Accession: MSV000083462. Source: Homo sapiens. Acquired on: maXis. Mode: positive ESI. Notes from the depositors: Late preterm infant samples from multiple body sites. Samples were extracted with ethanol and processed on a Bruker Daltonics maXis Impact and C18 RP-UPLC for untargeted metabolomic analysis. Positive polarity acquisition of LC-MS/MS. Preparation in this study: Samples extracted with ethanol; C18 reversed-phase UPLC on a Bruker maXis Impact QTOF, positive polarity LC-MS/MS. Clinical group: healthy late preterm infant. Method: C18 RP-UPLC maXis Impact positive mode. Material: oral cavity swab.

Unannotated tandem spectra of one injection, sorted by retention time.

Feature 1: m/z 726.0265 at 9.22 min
# M/Z;height
117.092;0.73
175.134;0.62
186.126;0.47
389.253;0.75
447.297;1.00
505.341;0.62
563.380;0.52
621.424;0.42
679.465;0.56
723.398;0.56

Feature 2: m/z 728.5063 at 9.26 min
# M/Z;height
337.109;0.05
389.255;0.03
447.296;0.03
505.342;0.03
621.421;0.03
725.502;0.08
725.840;0.11
726.176;0.07
726.511;0.04
728.506;1.00

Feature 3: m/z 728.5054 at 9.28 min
# M/Z;height
117.092;0.04
337.107;0.05
389.253;0.03
447.297;0.04
505.335;0.03
725.508;0.18
725.839;0.21
726.173;0.15
726.508;0.08
728.506;1.00

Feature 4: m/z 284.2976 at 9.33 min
# M/Z;height
84.081;0.11
115.964;0.09
133.978;0.07
210.885;0.14
228.899;0.13
233.902;0.07
238.877;0.07
251.912;0.09
266.284;0.09
284.298;1.00

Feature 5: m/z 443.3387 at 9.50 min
# M/Z;height
179.068;0.06
259.037;0.05
315.098;0.06
333.113;0.06
389.172;0.07
441.314;0.04
443.339;1.00

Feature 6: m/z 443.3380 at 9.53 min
# M/Z;height
95.088;0.04
179.069;0.06
259.035;0.09
315.099;0.08
333.108;0.04
389.171;0.08
441.328;0.04
443.339;1.00

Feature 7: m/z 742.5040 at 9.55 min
# M/Z;height
87.043;0.05
115.077;0.04
117.091;0.05
184.076;0.04
337.105;0.04
679.462;0.04
739.513;0.04
739.572;0.09
740.576;0.05
742.500;1.00

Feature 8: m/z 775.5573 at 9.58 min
# M/Z;height
117.092;1.00
157.125;0.43
175.135;0.74
186.126;0.46
389.252;0.61
447.296;0.83
505.335;0.64
563.379;0.51
621.426;0.53
679.465;0.36

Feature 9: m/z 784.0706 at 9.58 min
# M/Z;height
117.091;0.75
175.135;0.46
184.075;1.00
186.125;0.38
389.254;0.41
447.294;0.47
505.338;0.45
563.381;0.38
621.427;0.42
679.464;0.39

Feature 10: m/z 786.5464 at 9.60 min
# M/Z;height
117.092;0.05
157.105;0.02
175.135;0.03
184.074;0.09
186.125;0.03
389.254;0.03
447.297;0.04
505.336;0.04
563.383;0.04
786.548;1.00

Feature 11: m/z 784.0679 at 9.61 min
# M/Z;height
117.092;0.94
175.135;0.68
184.074;1.00
186.125;0.54
389.254;0.77
447.297;0.68
505.339;0.69
563.380;0.63
621.423;0.68
679.465;0.58

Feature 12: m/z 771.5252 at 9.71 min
# M/Z;height
87.045;0.09
115.077;0.10
117.092;0.10
175.135;0.12
337.108;0.06
389.253;0.08
505.341;0.08
563.372;0.06
621.423;0.06
771.523;1.00

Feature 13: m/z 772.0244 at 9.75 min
# M/Z;height
87.045;0.09
115.077;0.06
117.092;0.11
157.122;0.05
175.137;0.10
563.383;0.06
621.430;0.09
737.514;0.06
770.522;0.11
772.025;1.00

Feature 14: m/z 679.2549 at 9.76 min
# M/Z;height
243.099;0.01
337.107;0.46
338.110;0.09
365.139;1.00
366.143;0.23
367.142;0.02

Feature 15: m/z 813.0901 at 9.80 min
# M/Z;height
117.091;0.80
157.105;0.61
175.134;0.94
186.124;0.58
389.251;0.80
447.293;0.98
505.338;1.00
563.379;1.00
621.420;0.89
679.465;0.59

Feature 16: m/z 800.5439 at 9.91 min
# M/Z;height
115.075;0.19
117.091;0.19
157.107;0.12
175.134;0.20
389.255;0.14
447.298;0.19
505.338;0.16
563.374;0.14
679.459;0.15
800.546;1.00

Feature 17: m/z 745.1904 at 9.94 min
# M/Z;height
262.256;0.07
409.269;0.09
438.791;0.07
467.313;0.09
467.819;0.09
496.338;0.07
505.341;0.07
737.505;0.10
741.592;0.08
745.185;1.00

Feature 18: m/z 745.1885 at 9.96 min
# M/Z;height
117.092;0.08
262.255;0.17
389.253;0.05
438.294;0.07
447.294;0.07
496.333;0.11
505.344;0.06
544.509;0.06
737.510;0.09
745.184;1.00

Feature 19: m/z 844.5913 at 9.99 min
# M/Z;height
117.092;0.06
186.125;0.04
389.254;0.04
447.294;0.04
505.338;0.05
563.381;0.05
621.424;0.04
679.464;0.05
737.510;0.03
844.589;1.00

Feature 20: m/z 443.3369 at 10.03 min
# M/Z;height
179.069;0.06
259.036;0.08
315.099;0.03
389.174;0.06
441.316;0.04
443.338;1.00

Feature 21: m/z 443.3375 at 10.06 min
# M/Z;height
179.068;0.03
315.097;0.03
333.106;0.02
389.175;0.05
441.315;0.07
443.337;1.00

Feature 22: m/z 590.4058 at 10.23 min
# M/Z;height
155.082;0.04
174.073;0.05
203.094;0.03
232.114;0.03
233.115;0.03
313.200;0.03
447.293;0.04
505.335;0.04
563.378;0.05
590.406;1.00

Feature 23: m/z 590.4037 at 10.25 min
# M/Z;height
174.073;0.04
175.069;0.03
203.095;0.03
209.033;0.03
331.211;0.04
389.253;0.04
447.299;0.05
505.335;0.03
563.373;0.03
590.405;1.00

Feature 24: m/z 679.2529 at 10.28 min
# M/Z;height
243.098;0.01
337.106;0.52
338.110;0.08
339.112;0.02
365.138;1.00
366.142;0.19
367.143;0.01
677.446;0.01

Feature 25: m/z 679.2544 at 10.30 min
# M/Z;height
117.092;0.01
233.178;0.01
337.108;0.52
338.110;0.12
339.112;0.01
365.138;1.00
366.141;0.26
367.143;0.04
677.496;0.02

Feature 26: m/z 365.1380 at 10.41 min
# M/Z;height
243.100;0.07
365.138;1.00

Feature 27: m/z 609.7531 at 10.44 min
# M/Z;height
117.091;0.04
174.074;0.07
175.134;0.04
203.095;0.03
232.116;0.03
389.251;0.04
447.295;0.07
505.339;0.05
563.379;0.05
609.752;1.00

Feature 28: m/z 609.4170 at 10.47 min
# M/Z;height
117.091;0.03
174.072;0.04
203.097;0.04
232.116;0.05
389.254;0.07
438.292;0.04
447.294;0.05
505.337;0.05
563.382;0.06
609.416;1.00

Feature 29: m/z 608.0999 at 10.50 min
# M/Z;height
117.093;0.49
174.072;1.00
203.093;0.99
204.094;0.49
232.115;0.94
389.254;0.67
438.299;0.52
447.294;0.56
505.342;0.63
563.374;0.76

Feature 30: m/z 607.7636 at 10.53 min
# M/Z;height
155.081;0.49
174.075;0.75
203.096;0.76
261.139;0.61
389.251;1.00
409.270;0.56
447.295;0.81
467.309;0.57
505.340;0.61
563.372;0.57

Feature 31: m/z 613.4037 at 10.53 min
# M/Z;height
174.073;0.24
203.094;0.08
249.066;0.11
307.107;0.10
563.375;0.12
609.753;0.45
610.086;1.00
610.418;0.69
610.759;0.20
611.093;0.13

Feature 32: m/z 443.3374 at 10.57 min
# M/Z;height
179.070;0.03
259.036;0.04
315.105;0.03
389.177;0.05
441.327;0.04
443.338;1.00

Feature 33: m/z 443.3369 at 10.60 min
# M/Z;height
179.069;0.03
287.100;0.02
315.100;0.04
333.110;0.03
343.169;0.02
389.173;0.06
441.322;0.04
443.337;1.00

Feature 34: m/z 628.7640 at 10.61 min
# M/Z;height
174.073;0.05
203.097;0.04
331.213;0.05
409.272;0.05
438.291;0.05
447.297;0.06
505.334;0.05
621.424;0.05
625.504;0.05
628.764;1.00

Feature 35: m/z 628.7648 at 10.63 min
# M/Z;height
117.092;0.05
174.073;0.04
389.252;0.04
447.294;0.05
467.311;0.04
505.337;0.08
563.376;0.04
621.425;0.04
626.507;0.03
628.765;1.00

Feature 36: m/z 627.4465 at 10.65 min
# M/Z;height
117.092;0.19
174.074;0.17
203.095;0.17
389.250;0.16
447.296;0.19
505.339;0.29
563.379;0.22
621.415;0.17
624.035;1.00
625.039;0.19

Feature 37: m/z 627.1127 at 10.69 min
# M/Z;height
174.074;0.15
389.253;0.18
438.288;0.12
447.296;0.24
505.337;0.20
563.381;0.16
621.422;0.17
623.034;0.14
624.038;1.00
625.033;0.15

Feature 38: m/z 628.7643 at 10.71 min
# M/Z;height
117.090;0.04
203.094;0.04
380.247;0.05
389.254;0.05
409.273;0.05
447.294;0.06
467.312;0.04
505.337;0.06
621.419;0.07
628.764;1.00

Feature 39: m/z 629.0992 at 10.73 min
# M/Z;height
117.091;0.03
389.252;0.07
409.266;0.04
438.791;0.03
447.294;0.08
467.310;0.03
505.337;0.08
563.383;0.04
621.421;0.05
629.099;1.00

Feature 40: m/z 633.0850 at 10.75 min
# M/Z;height
174.074;0.25
203.095;0.14
261.139;0.11
447.302;0.11
505.340;0.12
621.420;0.12
629.100;0.13
629.432;0.83
629.766;1.00
630.101;0.46

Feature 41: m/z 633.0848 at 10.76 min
# M/Z;height
174.074;0.24
203.091;0.14
249.068;0.20
563.376;0.22
621.419;0.14
622.424;0.14
629.433;0.86
629.767;1.00
630.103;0.49
630.438;0.14

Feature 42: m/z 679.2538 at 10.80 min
# M/Z;height
117.092;0.01
337.106;0.47
338.110;0.11
365.138;1.00
366.140;0.23
367.145;0.03
467.310;0.01
525.351;0.01
677.472;0.01

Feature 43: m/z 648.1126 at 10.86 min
# M/Z;height
117.090;0.05
337.106;0.55
338.111;0.06
389.253;0.07
409.264;0.05
447.296;0.08
505.336;0.10
563.380;0.06
621.417;0.06
648.112;1.00

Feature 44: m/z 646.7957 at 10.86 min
# M/Z;height
232.115;0.20
337.108;1.00
389.255;0.21
438.292;0.31
447.295;0.29
496.334;0.16
505.337;0.23
525.353;0.14
563.382;0.26
621.424;0.24

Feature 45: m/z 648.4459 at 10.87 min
# M/Z;height
337.108;0.39
338.107;0.04
389.253;0.04
438.290;0.05
447.294;0.08
496.331;0.04
505.340;0.05
563.379;0.05
621.422;0.07
648.447;1.00

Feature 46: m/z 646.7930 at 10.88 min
# M/Z;height
117.091;0.26
337.107;1.00
389.254;0.32
438.297;0.22
447.294;0.30
467.311;0.24
496.336;0.26
505.337;0.35
563.374;0.25
621.423;0.32

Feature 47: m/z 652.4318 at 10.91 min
# M/Z;height
209.031;0.06
247.048;0.05
261.139;0.05
337.106;1.00
338.109;0.16
648.452;0.07
648.781;0.45
649.114;0.51
649.450;0.26
649.787;0.07

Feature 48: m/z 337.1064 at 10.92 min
# M/Z;height
335.177;0.05
337.105;1.00

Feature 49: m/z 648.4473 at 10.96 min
# M/Z;height
337.107;0.19
389.256;0.06
409.269;0.08
438.292;0.05
447.295;0.08
467.309;0.04
505.337;0.06
563.379;0.07
621.420;0.06
648.445;1.00

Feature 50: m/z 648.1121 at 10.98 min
# M/Z;height
117.091;0.06
337.107;0.18
389.252;0.07
438.290;0.07
447.292;0.09
467.314;0.05
505.337;0.07
563.378;0.06
621.422;0.07
648.110;1.00

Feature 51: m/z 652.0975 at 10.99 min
# M/Z;height
174.075;0.06
337.107;0.49
338.109;0.08
563.379;0.07
648.109;0.05
648.445;0.76
648.781;1.00
649.115;0.62
649.446;0.16
649.783;0.08

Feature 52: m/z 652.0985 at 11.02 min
# M/Z;height
203.095;0.07
337.107;0.70
338.109;0.13
621.420;0.06
648.107;0.07
648.445;0.83
648.780;1.00
649.116;0.68
649.449;0.15
649.778;0.08

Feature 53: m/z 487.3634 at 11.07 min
# M/Z;height
485.345;0.13
487.361;1.00

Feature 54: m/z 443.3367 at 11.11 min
# M/Z;height
105.033;0.02
179.069;0.04
259.034;0.04
315.100;0.06
333.110;0.06
343.161;0.02
345.181;0.03
389.171;0.05
441.314;0.04
443.337;1.00

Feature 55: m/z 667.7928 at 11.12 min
# M/Z;height
157.104;0.06
380.249;0.06
389.253;0.07
409.269;0.08
438.290;0.08
467.313;0.06
496.336;0.06
505.336;0.08
621.423;0.07
667.794;1.00

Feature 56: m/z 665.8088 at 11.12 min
# M/Z;height
117.090;0.68
389.249;0.86
409.270;0.76
438.288;0.67
447.295;1.00
467.316;0.67
505.343;0.71
563.375;0.62
621.419;0.73
663.468;0.62

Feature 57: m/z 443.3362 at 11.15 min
# M/Z;height
179.070;0.09
259.037;0.05
315.101;0.07
333.115;0.06
371.163;0.02
389.170;0.08
441.321;0.06
443.336;1.00

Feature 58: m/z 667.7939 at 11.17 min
# M/Z;height
380.247;0.06
389.254;0.07
438.290;0.06
447.296;0.10
467.314;0.07
496.333;0.05
505.338;0.06
563.380;0.08
621.423;0.06
667.793;1.00

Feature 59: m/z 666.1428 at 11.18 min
# M/Z;height
117.091;0.64
175.133;0.46
389.251;0.64
409.272;0.84
438.291;0.67
447.291;1.00
467.312;0.51
505.337;0.73
563.380;0.76
621.422;0.61

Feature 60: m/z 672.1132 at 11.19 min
# M/Z;height
247.049;0.18
249.062;0.15
307.108;0.19
481.231;0.16
563.383;0.19
621.429;0.17
668.125;0.28
668.458;1.00
668.798;0.61
669.129;0.15

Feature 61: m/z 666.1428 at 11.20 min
# M/Z;height
117.092;0.76
389.253;0.90
409.269;0.99
438.292;0.67
447.296;1.00
467.310;0.96
496.335;0.57
505.336;0.95
563.378;0.90
621.419;0.91

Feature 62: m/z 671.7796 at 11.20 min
# M/Z;height
174.072;0.06
203.092;0.06
249.063;0.08
563.374;0.08
621.414;0.06
667.800;0.16
668.128;1.00
668.464;0.73
668.796;0.33
669.132;0.11

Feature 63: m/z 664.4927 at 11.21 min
# M/Z;height
117.091;0.81
389.253;0.76
409.269;1.00
438.291;0.74
447.293;0.96
467.310;0.65
496.333;0.58
505.335;0.89
563.380;0.62
621.422;0.74

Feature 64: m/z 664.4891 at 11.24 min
# M/Z;height
117.091;0.73
175.135;0.59
389.251;1.00
409.269;0.90
438.291;0.99
447.297;0.96
467.312;0.62
505.340;0.91
563.376;0.75
621.424;0.67

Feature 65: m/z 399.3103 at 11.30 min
# M/Z;height
115.965;0.03
116.971;0.02
133.976;0.04
264.100;0.03
324.653;0.03
352.682;0.11
353.180;0.05
353.682;0.03
397.296;0.04
399.309;1.00

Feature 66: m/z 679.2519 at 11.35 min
# M/Z;height
115.075;0.03
232.116;0.03
337.106;0.51
338.109;0.08
365.137;1.00
366.141;0.21
447.294;0.04
467.310;0.03
676.788;0.07
677.128;0.06

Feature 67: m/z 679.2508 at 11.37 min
# M/Z;height
115.076;0.04
337.107;0.54
338.111;0.10
365.137;1.00
366.141;0.21
389.257;0.03
467.310;0.04
676.792;0.04
677.134;0.06
677.459;0.06

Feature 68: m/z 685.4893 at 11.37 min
# M/Z;height
117.090;0.51
175.132;0.52
409.268;0.71
438.288;0.63
447.300;0.55
467.309;1.00
496.329;0.74
505.338;0.58
563.377;0.65
679.453;0.51

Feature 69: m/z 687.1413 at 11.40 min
# M/Z;height
380.252;0.07
409.270;0.07
438.287;0.08
447.292;0.07
467.313;0.10
496.329;0.07
563.377;0.06
621.422;0.07
679.461;0.11
687.140;1.00

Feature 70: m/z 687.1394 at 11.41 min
# M/Z;height
186.128;0.04
389.253;0.04
409.270;0.05
447.298;0.04
467.313;0.04
505.337;0.05
563.378;0.05
621.422;0.05
679.464;0.08
687.141;1.00

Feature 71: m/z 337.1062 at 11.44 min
# M/Z;height
335.183;0.12
337.106;1.00

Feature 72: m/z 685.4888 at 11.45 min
# M/Z;height
175.134;0.71
380.250;0.71
409.268;0.74
438.288;0.91
447.295;0.77
467.313;0.90
505.342;0.73
563.379;0.61
621.423;0.77
679.464;1.00

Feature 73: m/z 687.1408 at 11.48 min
# M/Z;height
389.254;0.05
409.270;0.05
438.289;0.06
447.298;0.05
467.312;0.07
505.337;0.05
563.381;0.05
621.421;0.05
679.462;0.07
687.140;1.00

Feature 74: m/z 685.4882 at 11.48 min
# M/Z;height
380.247;0.61
389.251;0.91
438.288;1.00
447.294;0.92
467.311;0.83
496.333;0.65
505.338;0.80
563.379;0.79
621.420;0.94
679.466;0.81

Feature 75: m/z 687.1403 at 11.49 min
# M/Z;height
117.091;0.05
389.253;0.05
409.270;0.06
438.286;0.06
447.294;0.06
467.311;0.05
505.336;0.05
621.422;0.05
679.463;0.06
687.141;1.00

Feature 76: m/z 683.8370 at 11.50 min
# M/Z;height
366.142;0.65
389.254;0.80
409.268;0.77
438.291;0.83
447.293;1.00
467.310;0.65
467.816;0.62
496.337;0.79
505.337;0.75
563.378;0.73

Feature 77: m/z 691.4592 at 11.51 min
# M/Z;height
174.074;0.10
203.095;0.08
365.152;0.09
563.374;0.08
621.421;0.11
679.466;0.17
687.470;0.24
687.812;1.00
688.145;0.74
688.479;0.32

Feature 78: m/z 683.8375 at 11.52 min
# M/Z;height
380.249;0.62
389.252;0.90
409.269;0.75
438.290;1.00
447.294;0.90
467.313;0.69
505.339;0.62
563.379;0.82
621.419;0.86
679.461;0.94

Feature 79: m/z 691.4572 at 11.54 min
# M/Z;height
174.074;0.11
203.093;0.10
505.336;0.11
655.354;0.09
679.455;0.11
687.477;0.23
687.810;1.00
688.145;0.75
688.472;0.31
688.831;0.10

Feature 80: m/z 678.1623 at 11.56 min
# M/Z;height
175.134;0.10
337.106;0.51
338.110;0.10
365.138;1.00
366.141;0.20
380.248;0.13
389.252;0.10
409.272;0.15
447.294;0.15
505.337;0.10

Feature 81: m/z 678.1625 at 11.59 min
# M/Z;height
337.106;0.52
338.110;0.09
365.137;1.00
366.140;0.23
389.252;0.09
409.271;0.10
438.287;0.14
447.296;0.11
467.315;0.10
505.333;0.09

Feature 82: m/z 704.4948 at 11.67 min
# M/Z;height
99.084;0.05
365.098;0.05
365.138;1.00
366.141;0.09
380.241;0.08
409.270;0.09
467.307;0.05
563.366;0.04
621.420;0.06
679.458;0.06

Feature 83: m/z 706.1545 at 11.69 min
# M/Z;height
365.138;1.00
366.140;0.23
380.246;0.07
438.292;0.06
447.300;0.06
467.309;0.06
505.337;0.07
525.349;0.07
679.466;0.06
706.154;0.85

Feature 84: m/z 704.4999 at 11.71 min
# M/Z;height
365.137;1.00
366.143;0.19
380.243;0.09
389.258;0.08
409.268;0.17
438.297;0.10
447.296;0.10
467.307;0.08
525.349;0.09
563.376;0.09

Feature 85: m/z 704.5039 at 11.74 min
# M/Z;height
117.092;0.14
175.135;0.14
365.138;1.00
366.142;0.14
409.272;0.22
438.290;0.17
505.335;0.18
621.421;0.22
679.461;0.18
680.468;0.12

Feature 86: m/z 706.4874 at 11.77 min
# M/Z;height
365.138;0.28
366.138;0.06
380.248;0.04
409.269;0.08
438.290;0.05
467.316;0.07
563.375;0.04
621.421;0.05
679.460;0.05
706.487;1.00

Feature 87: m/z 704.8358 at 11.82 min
# M/Z;height
117.091;0.32
365.138;1.00
380.247;0.24
389.251;0.32
447.294;0.27
467.313;0.42
496.332;0.28
505.338;0.28
621.418;0.36
679.466;0.29

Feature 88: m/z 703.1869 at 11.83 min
# M/Z;height
365.137;1.00
380.248;0.65
409.270;0.46
438.289;0.73
447.296;0.54
467.311;0.59
505.335;0.59
525.354;0.47
621.425;0.43
679.460;0.44

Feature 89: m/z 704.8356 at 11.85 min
# M/Z;height
117.091;0.33
365.138;1.00
389.253;0.32
409.267;0.23
438.288;0.32
447.293;0.40
467.313;0.33
496.332;0.34
505.336;0.32
679.465;0.25

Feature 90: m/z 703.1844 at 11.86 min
# M/Z;height
365.138;1.00
389.251;0.44
409.269;0.37
438.290;0.48
447.295;0.57
467.315;0.53
496.328;0.45
505.338;0.48
621.418;0.46
679.460;0.52

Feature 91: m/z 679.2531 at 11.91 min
# M/Z;height
335.193;0.02
337.106;0.49
338.107;0.08
351.225;0.02
365.137;1.00
366.142;0.21
367.142;0.03
389.250;0.02

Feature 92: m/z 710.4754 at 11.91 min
# M/Z;height
174.072;0.03
365.138;0.41
366.141;0.14
367.141;0.03
706.489;0.11
706.820;1.00
707.157;0.69
707.490;0.35
707.826;0.09
708.154;0.05

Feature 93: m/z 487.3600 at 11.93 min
# M/Z;height
485.348;0.11
487.362;1.00

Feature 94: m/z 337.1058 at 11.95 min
# M/Z;height
335.185;0.13
337.106;1.00

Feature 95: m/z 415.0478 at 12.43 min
# M/Z;height
105.033;0.37
149.060;1.00
150.063;0.07
150.985;0.12
168.993;0.04
195.011;0.08
212.985;0.12
239.001;0.17
265.017;0.06
283.026;0.26

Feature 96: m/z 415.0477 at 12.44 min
# M/Z;height
105.034;0.38
149.060;1.00
150.063;0.06
150.983;0.12
168.996;0.05
195.011;0.10
212.985;0.14
230.995;0.08
239.001;0.19
283.026;0.24

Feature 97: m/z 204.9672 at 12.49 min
# M/Z;height
77.039;0.14
95.048;0.20
105.035;1.00
132.971;0.08
148.989;0.11
150.984;0.79
151.984;0.07
168.995;0.45
178.998;0.08
182.975;0.09
